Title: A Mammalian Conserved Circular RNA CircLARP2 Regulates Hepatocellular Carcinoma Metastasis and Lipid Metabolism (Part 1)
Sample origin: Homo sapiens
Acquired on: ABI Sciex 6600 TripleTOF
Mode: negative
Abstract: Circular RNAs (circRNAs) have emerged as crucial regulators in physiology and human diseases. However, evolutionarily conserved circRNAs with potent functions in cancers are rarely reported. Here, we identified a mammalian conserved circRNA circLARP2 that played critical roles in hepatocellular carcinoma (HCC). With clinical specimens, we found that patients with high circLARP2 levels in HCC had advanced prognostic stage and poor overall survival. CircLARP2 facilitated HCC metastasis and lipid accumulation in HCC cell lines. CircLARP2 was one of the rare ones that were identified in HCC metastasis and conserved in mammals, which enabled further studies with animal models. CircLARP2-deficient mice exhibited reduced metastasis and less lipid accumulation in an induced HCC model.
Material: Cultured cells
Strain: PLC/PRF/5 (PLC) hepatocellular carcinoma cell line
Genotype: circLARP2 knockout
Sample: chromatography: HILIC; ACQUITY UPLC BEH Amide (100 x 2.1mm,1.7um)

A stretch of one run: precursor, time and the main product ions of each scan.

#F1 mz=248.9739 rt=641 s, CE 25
'174.8315' '1'
'248.9740' '100'

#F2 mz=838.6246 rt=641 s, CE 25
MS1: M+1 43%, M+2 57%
'255.2337' '100'
'305.2493' '10'
'329.2489' '3'
'331.2656' '17'
'464.3179' '2'
'540.3699' '4'
'778.5959' '46'

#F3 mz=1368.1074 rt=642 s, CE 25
'281.2498' '100'
'353.2701' '4'
'506.3227' '4'
'677.9893' '3'
'770.5722' '62'
'770.7195' '5'

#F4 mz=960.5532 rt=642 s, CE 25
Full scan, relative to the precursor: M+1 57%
'146.9605' '31'
'174.9559' '100'
'292.0551' '4'
'294.3183' '4'
'565.0989' '4'
'879.8277' '4'

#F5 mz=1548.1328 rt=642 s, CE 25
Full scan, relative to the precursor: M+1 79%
'78.9579' '24'
'152.9951' '39'
'153.9589' '11'
'178.2997' '11'
'195.3411' '11'
'253.2180' '16'
'281.2501' '67'
'283.2658' '100'
'301.9841' '12'
'329.2486' '19'
'417.2408' '13'
'419.2597' '62'
'437.2675' '19'
'701.5164' '95'
'762.5409' '26'
'788.5511' '65'
'1043.0505' '13'
'1350.9136' '13'

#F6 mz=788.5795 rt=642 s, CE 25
'78.9582' '25'
'96.9688' '3'
'152.9955' '50'
'279.2339' '11'
'281.2496' '42'
'283.2653' '100'
'417.2424' '14'
'419.2583' '68'
'435.2559' '3'
'437.2689' '26'
'701.5157' '67'
'728.5706' '5'

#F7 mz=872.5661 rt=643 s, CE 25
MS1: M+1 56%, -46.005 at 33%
'112.9849' '100'
'253.2216' '4'
'281.2495' '10'
'301.9008' '8'
'417.3237' '4'

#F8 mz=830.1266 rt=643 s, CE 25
'281.2496' '100'
'506.3292' '4'
'770.5738' '21'

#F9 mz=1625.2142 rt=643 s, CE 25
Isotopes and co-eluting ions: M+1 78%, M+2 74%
'90.9501' '7'
'105.9027' '9'
'169.8634' '9'
'255.2055' '12'
'255.2335' '70'
'256.2364' '11'
'258.0059' '10'
'281.2494' '100'
'282.2524' '23'
'301.8949' '16'
'328.7712' '9'
'331.2663' '9'
'770.5782' '24'
'771.5777' '16'
'778.5939' '47'
'779.5954' '39'
'1474.7913' '10'

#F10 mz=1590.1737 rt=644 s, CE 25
'253.2184' '6'
'255.2338' '20'
'281.2495' '100'
'282.2527' '2'
'480.3120' '2'
'506.3338' '2'
'744.5581' '36'
'770.5739' '38'

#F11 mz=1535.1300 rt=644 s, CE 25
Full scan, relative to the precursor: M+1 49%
'140.0111' '6'
'257.2288' '22'
'281.2480' '10'
'285.2589' '11'
'301.2184' '100'
'302.2221' '31'
'329.2507' '45'
'330.2520' '17'
'355.2651' '34'
'356.2692' '16'
'418.2785' '6'
'436.2857' '13'
'464.3186' '16'
'465.3178' '8'
'748.5306' '49'
'749.5360' '53'
'774.5474' '11'
'775.5562' '20'

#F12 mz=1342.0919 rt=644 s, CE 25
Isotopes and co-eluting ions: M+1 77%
'104.0163' '28'
'116.1333' '25'
'139.8721' '28'
'255.0730' '27'
'255.2344' '57'
'281.2499' '75'
'312.3212' '30'
'368.8913' '28'
'744.5569' '100'
'920.0624' '29'

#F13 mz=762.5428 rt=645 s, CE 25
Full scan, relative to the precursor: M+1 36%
'140.0111' '2'
'196.0381' '2'
'241.2177' '4'
'253.2181' '21'
'255.2337' '13'
'283.2435' '3'
'285.2599' '7'
'327.2349' '6'
'329.2498' '100'
'357.2826' '3'
'432.2911' '4'
'450.3010' '15'
'702.5479' '14'
'762.5473' '24'

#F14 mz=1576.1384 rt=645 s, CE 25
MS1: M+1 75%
'78.9581' '15'
'152.9955' '19'
'281.2485' '34'
'282.2547' '12'
'283.2695' '100'
'284.2691' '15'
'309.2809' '10'
'327.2345' '100'
'419.2599' '18'
'420.2645' '16'
'480.3120' '20'
'701.5161' '29'
'702.5222' '26'
'703.5222' '11'
'748.1857' '10'
'788.5585' '12'
'789.5540' '18'
'790.5444' '80'

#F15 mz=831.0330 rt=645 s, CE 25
'168.0431' '3'
'255.2333' '3'
'279.2340' '3'
'281.2495' '100'
'282.2526' '18'
'307.2658' '5'
'506.3234' '4'
'770.5745' '18'
'771.5753' '13'

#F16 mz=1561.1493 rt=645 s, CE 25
'78.9583' '4'
'132.3767' '4'
'141.0633' '4'
'281.2487' '27'
'283.2652' '11'
'301.2184' '5'
'311.2765' '13'
'329.2521' '5'
'355.2659' '100'
'355.3130' '7'
'356.2696' '43'
'418.2785' '7'
'436.2841' '18'
'437.2880' '7'
'715.5834' '7'
'774.5470' '38'
'775.5504' '57'
'1251.0242' '5'

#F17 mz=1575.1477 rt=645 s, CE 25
'78.9580' '35'
'152.9957' '55'
'279.2359' '13'
'281.2495' '79'
'282.2528' '15'
'283.2660' '100'
'284.2700' '32'
'417.2440' '22'
'419.2596' '78'
'420.2623' '22'
'437.2702' '28'
'669.2206' '13'
'701.5146' '81'
'702.5159' '69'
'728.5455' '15'
'788.5472' '49'
'789.5518' '43'
'894.4592' '12'

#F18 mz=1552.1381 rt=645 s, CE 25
'140.0112' '6'
'196.0388' '5'
'253.2168' '4'
'255.2327' '19'
'269.2484' '22'
'279.2370' '4'
'281.2491' '66'
'283.2638' '13'
'303.2343' '34'
'305.2500' '100'
'327.2346' '4'
'478.2942' '7'
'732.5558' '21'
'744.5612' '23'
'766.5413' '57'
'906.9696' '4'
'1148.9612' '4'
'1408.4958' '4'

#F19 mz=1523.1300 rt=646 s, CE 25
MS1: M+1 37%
'94.0179' '8'
'147.5413' '8'
'259.2450' '12'
'286.4798' '8'
'303.2337' '100'
'303.2679' '9'
'304.2398' '24'
'329.2520' '20'
'355.2657' '18'
'689.8942' '8'
'736.5349' '25'
'737.5408' '24'
'775.5566' '15'

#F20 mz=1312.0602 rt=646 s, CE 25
'128.0862' '32'
'205.8213' '33'
'355.2667' '100'
'585.1595' '35'
'774.5475' '48'

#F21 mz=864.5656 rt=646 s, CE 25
'152.9954' '11'
'241.0124' '14'
'255.2335' '52'
'281.2495' '46'
'282.2537' '9'
'283.2430' '13'
'283.2680' '12'
'284.2444' '16'
'285.2522' '9'
'327.2343' '45'
'328.2377' '50'
'329.2444' '31'
'331.2656' '47'
'492.3456' '10'
'493.3493' '15'
'494.3534' '12'
'804.5942' '100'
'864.5732' '51'

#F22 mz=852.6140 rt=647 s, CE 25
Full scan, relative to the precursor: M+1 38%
'101.9886' '5'
'144.9021' '6'
'194.8710' '5'
'285.2564' '8'
'301.9464' '12'
'303.2345' '52'
'327.2369' '8'
'329.2498' '100'
'421.0352' '5'
'468.4848' '6'
'480.3494' '14'
'656.1126' '5'
'792.5944' '59'

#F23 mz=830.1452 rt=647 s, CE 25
'168.0433' '2'
'253.2180' '4'
'255.2342' '6'
'279.2337' '20'
'281.2495' '100'
'283.2650' '7'
'307.2652' '8'
'506.3245' '3'
'770.5738' '38'

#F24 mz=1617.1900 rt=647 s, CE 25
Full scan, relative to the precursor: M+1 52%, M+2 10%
'168.0424' '4'
'253.2176' '6'
'255.2348' '9'
'279.2338' '30'
'280.2372' '7'
'281.2495' '100'
'282.2528' '24'
'283.2644' '10'
'307.2653' '13'
'308.2698' '4'
'506.3258' '3'
'507.3278' '2'
'744.5561' '3'
'745.5547' '3'
'770.5735' '48'
'771.5775' '46'
'796.5856' '3'
'797.5925' '5'

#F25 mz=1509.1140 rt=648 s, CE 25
'222.8542' '8'
'255.2346' '16'
'279.2352' '10'
'285.2637' '18'
'301.2193' '13'
'301.9450' '11'
'302.2208' '11'
'303.2346' '15'
'308.1360' '8'
'329.2498' '100'
'330.2545' '41'
'384.8896' '12'
'436.2860' '27'
'615.9393' '10'
'748.5312' '49'
'749.5358' '51'
'908.9685' '9'
'1307.4208' '10'

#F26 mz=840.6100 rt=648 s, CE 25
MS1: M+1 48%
'152.9957' '2'
'305.2496' '100'
'306.2532' '2'
'331.2654' '53'
'332.2685' '7'
'333.2728' '4'
'466.3351' '4'
'474.3371' '3'
'492.3462' '8'
'753.5491' '2'
'780.5934' '57'

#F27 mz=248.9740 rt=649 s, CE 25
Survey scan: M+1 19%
'174.1218' '1'
'248.9739' '100'

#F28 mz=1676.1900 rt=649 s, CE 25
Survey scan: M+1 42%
'78.9581' '11'
'152.9960' '9'
'161.5091' '5'
'223.0023' '8'
'241.0125' '34'
'283.2663' '31'
'301.9661' '8'
'307.2649' '42'
'308.2695' '15'
'419.2588' '11'
'581.3134' '8'
'582.3128' '6'
'831.6515' '6'
'889.5828' '100'
'889.7646' '8'
'890.5841' '89'
'892.2538' '7'
'1390.7540' '6'

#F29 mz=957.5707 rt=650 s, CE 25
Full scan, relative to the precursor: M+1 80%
'193.8018' '4'
'214.0329' '4'
'223.0009' '4'
'238.2582' '5'
'241.0131' '14'
'283.2657' '18'
'307.2650' '21'
'419.2559' '13'
'581.3151' '8'
'655.3509' '5'
'779.2938' '5'
'889.5850' '100'

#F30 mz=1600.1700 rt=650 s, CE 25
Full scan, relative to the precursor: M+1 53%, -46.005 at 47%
'152.9949' '28'
'279.2344' '71'
'279.5333' '22'
'281.2499' '96'
'283.2663' '59'
'305.2517' '100'
'419.2564' '38'
'727.5305' '50'
'754.5754' '38'
'770.5817' '38'
'771.5834' '32'
